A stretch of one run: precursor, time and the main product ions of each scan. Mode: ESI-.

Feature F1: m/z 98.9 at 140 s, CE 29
54.6 <3> | 98.6 <100>

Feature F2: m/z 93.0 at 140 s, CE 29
61.9 <1> | 72.9 <1> | 73.9 <1> | 92.8 <100>

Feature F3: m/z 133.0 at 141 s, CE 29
114.9 <1> | 132.8 <100>

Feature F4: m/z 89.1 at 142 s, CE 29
87.9 <20> | 88.8 <100>

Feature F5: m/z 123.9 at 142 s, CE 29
61.6 <100> | 79.3 <38> | 79.9 <41> | 104.8 <5> | 123.9 <15>

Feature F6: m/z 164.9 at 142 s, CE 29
59.8 <5> | 60.8 <8> | 73.8 <16> | 74.9 <19> | 75.7 <8> | 86.9 <6> | 92.0 <4> | 92.9 <13> | 99.8 <7> | 100.8 <12> | 101.7 <21> | 102.9 <8> | 106.0 <4> | 117.9 <5> | 118.8 <8> | 119.7 <5> | 120.8 <30> | 131.9 <7> | 132.9 <27> | 135.0 <6> | 135.9 <18> | 137.0 <70> | 138.0 <4> | 146.9 <100> | 147.8 <14> | 148.9 <41> | 149.8 <6> | 165.0 <28>

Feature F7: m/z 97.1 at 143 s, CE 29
52.8 <100>

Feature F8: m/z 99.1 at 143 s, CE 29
54.7 <4> | 98.8 <100>

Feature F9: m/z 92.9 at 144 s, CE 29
73.9 <1> | 92.7 <100>

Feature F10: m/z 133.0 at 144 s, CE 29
115.0 <1> | 133.0 <100>

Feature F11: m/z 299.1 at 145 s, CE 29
88.9 <31> | 100.8 <22> | 112.8 <41> | 118.9 <63> | 124.9 <6> | 130.8 <18> | 143.0 <58> | 149.0 <7> | 160.8 <39> | 178.7 <100> | 281.9 <7>

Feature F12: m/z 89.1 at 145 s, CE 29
70.9 <1> | 75.9 <1> | 88.7 <100>

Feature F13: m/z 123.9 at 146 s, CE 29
61.8 <100> | 79.0 <12> | 79.7 <70> | 104.9 <6> | 123.8 <17>

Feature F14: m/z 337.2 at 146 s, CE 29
162.9 <8> | 173.0 <6> | 190.9 <100> | 192.0 <4>

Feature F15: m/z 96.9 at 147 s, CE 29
52.7 <2> | 96.8 <100>

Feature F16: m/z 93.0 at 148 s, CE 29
91.8 <9> | 92.8 <100>

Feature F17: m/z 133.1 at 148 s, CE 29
74.9 <1> | 88.0 <1> | 100.0 <1> | 101.0 <1> | 103.1 <1> | 105.0 <1> | 115.0 <1> | 118.1 <1> | 119.0 <1> | 132.8 <100>

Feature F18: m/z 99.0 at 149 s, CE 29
54.7 <4> | 98.8 <100>

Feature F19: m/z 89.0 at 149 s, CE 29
87.9 <26> | 88.8 <100>

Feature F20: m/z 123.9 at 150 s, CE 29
61.8 <100> | 79.6 <90> | 104.9 <6> | 123.7 <21>

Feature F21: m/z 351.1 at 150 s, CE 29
112.8 <9> | 174.9 <5> | 231.1 <7> | 248.9 <100> | 250.1 <8> | 267.1 <3> | 333.1 <21>

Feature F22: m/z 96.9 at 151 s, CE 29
52.1 <1> | 52.7 <2> | 96.8 <100>

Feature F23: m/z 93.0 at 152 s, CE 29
91.8 <9> | 92.7 <100>

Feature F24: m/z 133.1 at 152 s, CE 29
132.1 <6> | 133.0 <100>

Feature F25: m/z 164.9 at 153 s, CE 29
59.7 <6> | 60.8 <3> | 73.8 <17> | 74.8 <10> | 75.9 <4> | 84.9 <4> | 86.7 <6> | 90.8 <5> | 92.9 <11> | 101.0 <9> | 101.9 <18> | 102.8 <6> | 118.0 <4> | 118.8 <4> | 120.0 <6> | 120.9 <24> | 131.9 <7> | 132.8 <18> | 134.9 <4> | 135.9 <18> | 136.8 <55> | 137.9 <3> | 146.9 <100> | 148.0 <6> | 148.9 <43> | 150.1 <3> | 164.9 <30>

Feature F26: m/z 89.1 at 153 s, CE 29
88.0 <24> | 88.9 <100>

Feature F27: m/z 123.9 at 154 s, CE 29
61.7 <100> | 79.1 <22> | 79.8 <55> | 103.8 <3> | 104.9 <7> | 123.8 <18>

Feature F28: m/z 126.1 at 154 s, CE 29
125.0 <10> | 126.0 <100>

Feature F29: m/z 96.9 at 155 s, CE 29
52.6 <2> | 96.7 <100>

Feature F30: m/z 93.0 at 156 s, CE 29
91.8 <9> | 92.9 <100>

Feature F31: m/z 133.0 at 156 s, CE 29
114.9 <1> | 132.9 <100>

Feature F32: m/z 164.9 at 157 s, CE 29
59.8 <6> | 60.8 <8> | 71.9 <4> | 73.6 <22> | 74.8 <15> | 75.9 <5> | 86.8 <6> | 90.7 <4> | 92.9 <11> | 100.1 <5> | 101.0 <10> | 101.9 <21> | 102.9 <8> | 105.8 <4> | 118.0 <4> | 118.9 <7> | 119.9 <10> | 120.9 <23> | 131.8 <5> | 132.9 <24> | 135.1 <9> | 135.9 <23> | 137.0 <63> | 146.9 <100> | 147.8 <12> | 148.9 <47> | 149.9 <5> | 164.8 <22>

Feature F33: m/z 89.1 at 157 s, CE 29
87.8 <16> | 88.7 <100>

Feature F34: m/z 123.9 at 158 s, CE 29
61.8 <100> | 79.7 <74> | 123.8 <24>

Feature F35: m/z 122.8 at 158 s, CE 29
59.7 <2> | 77.8 <4> | 79.9 <2> | 94.9 <1> | 104.0 <2> | 104.9 <5> | 122.9 <100>

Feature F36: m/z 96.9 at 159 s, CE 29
52.6 <2> | 96.7 <100>

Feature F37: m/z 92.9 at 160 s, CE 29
91.9 <17> | 92.9 <100>

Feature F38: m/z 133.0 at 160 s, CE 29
114.7 <1> | 132.9 <100>

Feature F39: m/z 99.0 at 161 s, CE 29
54.7 <4> | 98.8 <100>

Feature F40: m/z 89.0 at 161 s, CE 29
70.9 <1> | 88.8 <100>

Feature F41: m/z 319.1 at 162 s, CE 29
122.9 <4> | 137.9 <100> | 139.0 <4> | 182.0 <34> | 182.9 <9> | 184.0 <70> | 185.1 <4> | 257.2 <6> | 275.1 <6> | 301.3 <6>

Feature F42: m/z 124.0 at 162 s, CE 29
61.7 <100> | 78.4 <3> | 79.6 <69> | 105.0 <5> | 123.8 <18>

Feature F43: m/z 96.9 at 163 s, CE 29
52.8 <3> | 96.7 <100>

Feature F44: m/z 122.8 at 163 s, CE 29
58.9 <5> | 59.7 <9> | 77.8 <4> | 90.8 <5> | 103.9 <4> | 105.0 <1> | 122.9 <100>

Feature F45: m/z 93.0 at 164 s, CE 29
72.9 <1> | 90.9 <1> | 92.7 <100>

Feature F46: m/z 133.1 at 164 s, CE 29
132.9 <100>

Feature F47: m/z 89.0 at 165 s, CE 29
87.7 <24> | 88.7 <100>

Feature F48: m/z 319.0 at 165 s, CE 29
123.0 <5> | 137.9 <100> | 182.0 <38> | 183.1 <9> | 184.0 <75> | 257.2 <6> | 275.1 <6> | 300.6 <4> | 301.2 <5>

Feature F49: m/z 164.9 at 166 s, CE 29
73.6 <18> | 74.8 <13> | 75.8 <6> | 83.9 <5> | 86.7 <8> | 88.9 <4> | 92.7 <14> | 99.8 <4> | 100.9 <11> | 101.8 <24> | 102.8 <7> | 105.0 <4> | 105.9 <4> | 117.9 <6> | 118.8 <8> | 119.9 <6> | 120.8 <19> | 121.9 <5> | 132.1 <8> | 132.8 <17> | 134.8 <3> | 135.9 <19> | 136.9 <68> | 146.8 <100> | 147.9 <13> | 149.0 <39> | 149.9 <5> | 164.8 <21>

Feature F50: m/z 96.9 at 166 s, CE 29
52.7 <2> | 96.7 <100>

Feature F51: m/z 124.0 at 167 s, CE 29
61.7 <100> | 78.5 <4> | 79.7 <85> | 104.9 <5> | 123.9 <20>

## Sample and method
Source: Nicotiana tabacum
Strain: White Burley
Material: leaf
Method: LC-MS negative ion mode, Thermo LTQ
Study: M-CMV infected Nicotiana tabacum
